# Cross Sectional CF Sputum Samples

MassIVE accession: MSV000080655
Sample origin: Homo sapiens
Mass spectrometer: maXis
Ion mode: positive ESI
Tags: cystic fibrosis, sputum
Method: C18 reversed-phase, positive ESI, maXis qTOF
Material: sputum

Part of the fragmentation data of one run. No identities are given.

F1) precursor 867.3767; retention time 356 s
227.100 (9)
317.204 (8)
342.962 (7)
371.156 (8)
412.127 (9)
437.196 (20)
438.191 (9)
453.167 (100)
454.170 (22)
454.211 (10)
455.168 (12)
528.705 (7)
530.146 (8)
545.261 (7)

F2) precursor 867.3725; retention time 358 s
198.861 (7)
289.167 (8)
307.093 (9)
348.119 (7)
373.100 (7)
375.342 (8)
437.190 (15)
438.192 (8)
453.165 (100)
454.174 (31)
455.178 (11)
456.159 (7)
551.962 (7)
659.856 (7)

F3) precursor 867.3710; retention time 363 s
134.998 (3)
243.013 (3)
282.341 (3)
316.188 (3)
437.190 (5)
452.101 (3)
452.879 (3)
453.167 (100)
453.228 (7)
454.166 (20)
454.229 (6)
455.174 (15)
456.155 (4)
564.974 (3)

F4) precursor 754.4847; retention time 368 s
229.159 (8)
254.085 (8)
337.103 (20)
338.112 (14)
361.763 (10)
363.205 (7)
431.287 (7)
436.111 (8)
437.191 (100)
438.196 (31)
439.195 (9)
552.955 (8)
595.677 (8)
609.193 (9)

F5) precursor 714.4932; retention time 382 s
62.896 (14)
86.103 (15)
240.882 (14)
253.267 (14)
264.256 (13)
282.277 (100)
283.283 (33)
300.285 (14)
301.298 (14)
437.193 (15)
483.258 (16)
494.756 (16)
516.309 (14)
584.316 (14)

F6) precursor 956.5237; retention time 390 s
104.107 (23)
249.169 (6)
361.268 (5)
430.228 (5)
483.246 (28)
484.250 (7)
486.303 (6)
490.680 (5)
542.321 (100)
543.322 (19)
544.326 (13)
545.318 (6)
817.084 (5)
928.539 (5)

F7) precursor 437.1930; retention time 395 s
135.080 (9)
168.037 (10)
201.003 (10)
217.192 (10)
228.050 (9)
293.139 (9)
303.121 (23)
304.129 (13)
305.117 (10)
337.158 (10)
375.168 (11)
417.211 (10)
434.312 (9)
437.191 (100)

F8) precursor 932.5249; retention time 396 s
81.069 (4)
86.097 (4)
104.107 (11)
313.277 (6)
365.235 (5)
409.254 (5)
459.243 (22)
460.248 (6)
518.322 (100)
518.401 (5)
519.324 (16)
520.325 (4)
521.271 (4)
684.336 (9)

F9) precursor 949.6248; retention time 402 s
104.107 (10)
184.071 (16)
185.102 (5)
227.190 (5)
459.237 (9)
461.256 (5)
469.150 (5)
478.338 (5)
496.336 (100)
497.344 (28)
498.345 (6)
518.313 (9)
519.320 (6)
684.371 (5)

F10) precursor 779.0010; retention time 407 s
86.100 (12)
104.107 (17)
105.110 (11)
184.074 (31)
460.251 (18)
496.336 (20)
518.318 (100)
518.389 (21)
519.322 (28)
544.337 (23)
545.335 (12)
563.920 (10)
603.339 (9)
745.250 (9)

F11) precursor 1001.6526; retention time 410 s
104.109 (12)
184.071 (30)
339.295 (14)
459.245 (12)
480.303 (18)
481.324 (15)
496.338 (27)
510.358 (13)
518.319 (100)
519.322 (15)
522.355 (65)
523.350 (16)
544.339 (30)
983.546 (12)

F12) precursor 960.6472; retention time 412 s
104.103 (5)
184.071 (14)
184.097 (4)
438.297 (9)
480.305 (6)
482.365 (5)
504.345 (8)
518.312 (4)
519.323 (5)
522.356 (100)
522.438 (4)
523.359 (31)
524.358 (7)
544.338 (10)

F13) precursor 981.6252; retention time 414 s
104.108 (50)
277.979 (13)
485.252 (38)
496.347 (21)
496.405 (15)
502.288 (21)
502.332 (20)
504.335 (18)
522.346 (25)
539.307 (15)
543.202 (14)
544.334 (100)
545.339 (45)
545.442 (14)

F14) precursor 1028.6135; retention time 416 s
104.105 (23)
105.108 (18)
185.072 (16)
437.187 (15)
482.374 (14)
485.272 (19)
504.345 (14)
523.360 (16)
525.263 (14)
544.044 (14)
544.333 (100)
545.341 (60)
546.349 (16)
664.294 (13)

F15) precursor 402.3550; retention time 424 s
85.033 (11)
95.086 (10)
141.125 (11)
146.934 (10)
162.046 (8)
176.063 (9)
225.945 (9)
252.953 (9)
282.285 (11)
283.261 (100)
283.305 (9)
284.265 (23)
285.277 (11)
350.882 (10)

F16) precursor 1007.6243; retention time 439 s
341.304 (30)
342.295 (6)
342.325 (5)
421.269 (6)
461.263 (6)
464.309 (21)
465.245 (7)
482.322 (100)
483.324 (31)
504.302 (6)
524.368 (13)
526.287 (32)
527.298 (18)
880.521 (6)

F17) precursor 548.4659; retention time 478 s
95.087 (11)
99.115 (12)
106.085 (10)
163.115 (13)
193.083 (14)
195.970 (11)
219.174 (66)
220.177 (19)
270.277 (86)
271.280 (29)
288.289 (13)
310.205 (12)
328.115 (10)
548.465 (100)

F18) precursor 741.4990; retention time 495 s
80.946 (18)
115.053 (8)
135.003 (8)
169.041 (8)
183.876 (9)
184.072 (100)
184.140 (11)
185.076 (10)
224.009 (8)
274.187 (10)
340.279 (8)
413.197 (8)
415.272 (11)
481.161 (8)

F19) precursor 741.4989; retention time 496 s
157.024 (11)
167.069 (8)
184.072 (100)
185.084 (11)
207.125 (10)
212.971 (8)
241.034 (9)
283.177 (11)
361.265 (8)
394.225 (10)
409.258 (9)
413.230 (9)
445.290 (8)
696.468 (8)

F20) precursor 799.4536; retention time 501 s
76.023 (4)
125.001 (5)
138.905 (10)
142.946 (10)
146.979 (5)
168.055 (4)
177.805 (4)
184.071 (78)
351.090 (4)
353.262 (100)
354.268 (18)
355.275 (5)
469.285 (5)
796.616 (5)

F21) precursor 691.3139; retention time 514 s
119.084 (9)
184.073 (95)
217.082 (8)
323.245 (10)
325.220 (10)
333.120 (8)
334.227 (12)
337.105 (18)
339.162 (10)
365.259 (8)
460.340 (8)
556.108 (8)
616.257 (8)
691.314 (100)

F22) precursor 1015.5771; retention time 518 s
177.066 (6)
367.278 (8)
379.282 (22)
379.373 (7)
380.140 (6)
659.194 (8)
659.288 (100)
660.292 (25)
661.281 (11)
662.307 (7)
677.293 (10)
678.305 (7)
700.325 (6)
702.325 (6)

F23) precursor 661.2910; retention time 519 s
87.974 (9)
147.010 (10)
202.033 (9)
219.124 (10)
337.099 (9)
340.077 (8)
432.251 (9)
439.205 (9)
497.072 (9)
511.320 (8)
659.149 (9)
659.284 (100)
659.360 (16)
659.533 (11)

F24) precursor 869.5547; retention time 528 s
69.027 (13)
168.052 (12)
176.069 (12)
197.082 (11)
296.175 (14)
379.915 (11)
437.083 (11)
533.249 (14)
553.253 (100)
553.329 (12)
554.254 (69)
556.294 (11)
768.603 (12)
811.536 (13)

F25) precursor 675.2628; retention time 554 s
125.002 (14)
147.114 (12)
161.078 (13)
184.074 (80)
184.124 (14)
226.953 (12)
289.098 (14)
315.213 (13)
337.092 (13)
407.140 (21)
408.148 (20)
409.141 (19)
535.247 (13)
675.264 (100)

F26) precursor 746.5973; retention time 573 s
84.900 (7)
108.091 (10)
109.108 (7)
184.072 (100)
185.073 (8)
185.104 (8)
186.075 (8)
197.085 (10)
439.214 (7)
452.372 (7)
529.203 (7)
552.508 (7)
604.539 (10)
743.578 (10)

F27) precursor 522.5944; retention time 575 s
80.023 (8)
99.089 (10)
112.971 (8)
139.040 (8)
159.141 (9)
175.164 (8)
298.263 (8)
325.148 (8)
326.271 (12)
341.141 (9)
465.239 (14)
466.234 (8)
496.886 (7)
522.592 (100)

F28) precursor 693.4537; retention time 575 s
184.065 (18)
198.973 (13)
249.106 (14)
269.106 (12)
284.728 (14)
329.239 (13)
353.231 (13)
393.421 (13)
395.158 (14)
437.209 (23)
437.250 (13)
465.223 (18)
505.357 (26)
693.454 (100)

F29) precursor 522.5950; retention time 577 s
229.120 (8)
233.185 (8)
243.835 (9)
254.047 (9)
267.139 (9)
295.153 (8)
312.034 (10)
321.231 (16)
323.129 (8)
345.151 (9)
381.342 (9)
383.769 (8)
519.371 (9)
522.591 (100)

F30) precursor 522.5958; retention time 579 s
85.102 (8)
124.097 (10)
222.121 (8)
227.184 (7)
247.209 (9)
253.873 (7)
255.126 (8)
267.172 (8)
277.148 (8)
280.331 (8)
293.193 (8)
312.294 (8)
520.579 (8)
522.595 (100)

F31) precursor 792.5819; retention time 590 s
146.981 (10)
164.019 (9)
184.073 (100)
185.076 (17)
359.134 (7)
364.287 (7)
605.554 (22)
606.555 (17)
607.575 (8)
614.482 (7)
620.568 (8)
725.549 (12)
731.479 (10)
792.585 (9)

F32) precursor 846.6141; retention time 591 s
155.177 (27)
177.088 (27)
184.072 (100)
261.076 (27)
279.105 (25)
297.085 (24)
297.107 (24)
315.091 (23)
337.944 (22)
505.933 (25)
586.810 (26)
780.522 (29)
842.617 (25)
846.615 (76)

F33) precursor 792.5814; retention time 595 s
111.117 (13)
131.041 (11)
184.074 (100)
185.073 (14)
185.093 (12)
242.846 (11)
288.957 (14)
603.525 (12)
606.499 (14)
725.554 (15)
726.576 (11)
734.528 (14)
735.524 (11)
792.583 (14)

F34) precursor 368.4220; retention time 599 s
107.059 (9)
124.092 (8)
125.095 (8)
159.118 (10)
163.001 (10)
174.063 (8)
184.883 (8)
213.111 (8)
224.107 (8)
247.111 (9)
269.141 (9)
324.187 (11)
362.307 (8)
368.421 (100)

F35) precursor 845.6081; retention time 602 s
129.073 (16)
217.081 (14)
235.088 (15)
298.098 (16)
304.929 (14)
395.386 (14)
402.083 (14)
505.305 (14)
613.021 (15)
676.902 (14)
721.467 (14)
789.546 (18)
842.646 (21)
845.609 (100)

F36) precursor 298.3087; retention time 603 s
85.084 (13)
93.088 (13)
111.089 (13)
121.101 (13)
131.059 (11)
159.096 (14)
163.095 (12)
164.112 (13)
169.082 (15)
184.887 (22)
189.115 (13)
279.177 (12)
283.147 (13)
298.306 (100)

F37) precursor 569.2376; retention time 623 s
118.092 (15)
142.935 (23)
164.919 (100)
184.887 (15)
208.917 (16)
217.086 (17)
234.081 (15)
235.193 (14)
300.822 (15)
311.321 (16)
328.349 (14)
370.431 (14)
450.260 (14)
498.362 (14)

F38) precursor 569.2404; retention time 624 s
142.935 (17)
164.919 (100)
166.920 (18)
177.116 (16)
182.928 (14)
190.046 (16)
255.234 (14)
284.822 (14)
310.306 (15)
311.301 (16)
314.212 (16)
327.245 (18)
354.095 (16)
566.643 (14)

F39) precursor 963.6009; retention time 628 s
187.146 (14)
203.127 (11)
216.923 (11)
268.854 (11)
279.230 (12)
337.271 (39)
338.277 (16)
340.297 (14)
402.745 (12)
600.502 (17)
617.520 (14)
618.520 (11)
801.571 (13)
963.599 (100)

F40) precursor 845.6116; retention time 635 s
115.074 (14)
164.915 (14)
209.055 (14)
261.070 (17)
279.085 (21)
292.863 (15)
297.097 (18)
298.099 (28)
300.895 (16)
344.893 (15)
451.265 (14)
824.095 (16)
842.650 (16)
845.607 (100)

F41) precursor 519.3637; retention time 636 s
85.100 (29)
105.001 (30)
135.004 (39)
174.105 (32)
196.864 (27)
216.120 (29)
270.276 (50)
284.286 (46)
299.744 (29)
325.220 (28)
381.321 (29)
409.335 (29)
431.303 (34)
519.365 (100)

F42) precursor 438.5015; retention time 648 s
81.067 (9)
103.009 (9)
135.023 (10)
162.050 (9)
163.995 (10)
175.050 (14)
176.065 (9)
195.972 (11)
227.201 (9)
237.041 (9)
272.153 (10)
363.004 (12)
363.068 (12)
438.496 (100)

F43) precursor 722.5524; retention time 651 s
176.068 (10)
184.070 (16)
211.046 (10)
216.922 (12)
260.970 (11)
275.176 (12)
312.835 (9)
316.847 (9)
413.828 (10)
418.150 (9)
468.802 (9)
503.043 (10)
553.390 (9)
722.547 (100)

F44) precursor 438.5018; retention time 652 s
90.975 (5)
104.008 (5)
121.002 (4)
135.007 (5)
214.259 (5)
240.272 (4)
242.283 (6)
269.905 (5)
364.278 (5)
375.037 (5)
390.850 (6)
427.018 (5)
436.203 (4)
438.499 (100)

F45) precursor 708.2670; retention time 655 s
184.068 (22)
216.924 (18)
279.189 (11)
304.978 (13)
440.820 (11)
445.213 (11)
484.968 (12)
589.890 (12)
663.456 (21)
667.236 (100)
668.240 (34)
669.238 (42)
685.227 (23)
708.265 (49)

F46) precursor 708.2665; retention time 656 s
206.891 (6)
233.074 (7)
278.189 (7)
384.760 (6)
664.473 (9)
667.236 (100)
667.769 (6)
668.239 (36)
669.239 (56)
670.236 (18)
685.245 (10)
686.234 (7)
687.267 (11)
708.270 (19)

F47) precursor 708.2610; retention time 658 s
184.072 (19)
277.048 (13)
551.321 (15)
623.033 (13)
663.464 (15)
667.237 (100)
668.240 (63)
669.234 (57)
670.230 (38)
685.243 (28)
686.248 (17)
704.465 (13)
705.453 (13)
708.258 (13)

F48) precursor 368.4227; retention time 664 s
97.105 (7)
104.006 (8)
107.083 (7)
133.099 (7)
145.098 (7)
174.014 (7)
184.891 (7)
213.118 (9)
213.758 (8)
213.985 (8)
223.127 (7)
256.152 (8)
348.224 (7)
368.421 (100)

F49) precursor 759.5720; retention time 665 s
90.988 (10)
146.979 (8)
158.960 (14)
184.071 (16)
191.077 (8)
253.071 (10)
254.067 (15)
274.895 (8)
293.983 (8)
400.824 (7)
637.627 (7)
647.443 (24)
648.448 (17)
759.569 (100)

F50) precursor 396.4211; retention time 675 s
135.007 (12)
144.011 (12)
148.020 (11)
162.994 (12)
184.888 (13)
186.025 (13)
200.192 (11)
207.128 (11)
284.155 (11)
328.847 (12)
391.298 (11)
394.184 (11)
394.289 (11)
396.421 (100)

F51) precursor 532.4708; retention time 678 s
80.949 (40)
90.975 (39)
104.011 (36)
139.101 (36)
149.045 (61)
158.966 (63)
226.952 (38)
239.082 (37)
239.118 (37)
242.853 (39)
279.094 (37)
299.058 (100)
473.129 (37)
532.471 (45)

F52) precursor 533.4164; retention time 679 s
147.065 (11)
149.046 (24)
167.056 (43)
223.061 (11)
225.043 (15)
239.093 (46)
281.049 (13)
284.292 (12)
299.060 (100)
300.061 (20)
344.969 (35)
359.026 (12)
415.041 (16)
533.421 (11)

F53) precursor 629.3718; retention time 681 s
107.969 (12)
124.092 (9)
180.041 (8)
185.118 (8)
186.104 (10)
213.183 (9)
216.925 (8)
247.240 (9)
291.867 (9)
336.991 (9)
366.955 (8)
500.153 (8)
558.493 (14)
629.372 (100)

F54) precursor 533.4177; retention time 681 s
147.066 (23)
149.044 (29)
162.996 (19)
167.055 (51)
167.078 (20)
223.065 (20)
225.043 (21)
239.095 (21)
250.250 (22)
262.251 (32)
281.051 (25)
299.060 (100)
300.062 (70)
345.973 (29)

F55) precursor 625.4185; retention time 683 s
100.113 (41)
216.927 (54)
226.951 (80)
231.948 (41)
327.245 (34)
459.081 (34)
495.259 (53)
551.321 (87)
558.481 (34)
559.483 (40)
607.390 (89)
608.386 (100)
609.389 (44)
622.691 (35)

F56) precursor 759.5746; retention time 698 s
138.111 (8)
158.965 (8)
184.072 (16)
216.915 (12)
225.076 (9)
253.067 (14)
256.006 (9)
281.988 (9)
302.971 (8)
388.132 (9)
423.194 (8)
521.404 (8)
573.388 (9)
759.570 (100)

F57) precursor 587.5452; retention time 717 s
90.977 (6)
124.085 (7)
132.989 (12)
158.963 (6)
220.031 (6)
288.082 (6)
293.908 (6)
353.156 (8)
362.989 (7)
383.181 (6)
406.741 (6)
478.662 (6)
541.040 (6)
587.548 (100)

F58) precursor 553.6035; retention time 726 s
104.006 (20)
158.012 (19)
162.023 (19)
198.858 (17)
206.894 (18)
213.235 (19)
216.926 (24)
218.925 (17)
226.945 (17)
255.228 (19)
298.346 (20)
508.543 (100)
550.641 (25)
551.631 (25)

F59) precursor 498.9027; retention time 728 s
86.103 (17)
134.014 (14)
167.922 (14)
206.891 (17)
212.893 (15)
216.920 (24)
226.852 (15)
226.950 (100)
233.026 (23)
254.134 (15)
295.022 (16)
496.540 (18)
496.577 (19)
496.822 (16)

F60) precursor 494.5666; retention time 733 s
162.056 (9)
162.995 (15)
178.910 (11)
186.889 (10)
216.918 (12)
218.919 (14)
233.025 (10)
239.230 (10)
258.002 (10)
264.991 (9)
276.032 (10)
288.161 (11)
467.513 (9)
494.564 (100)
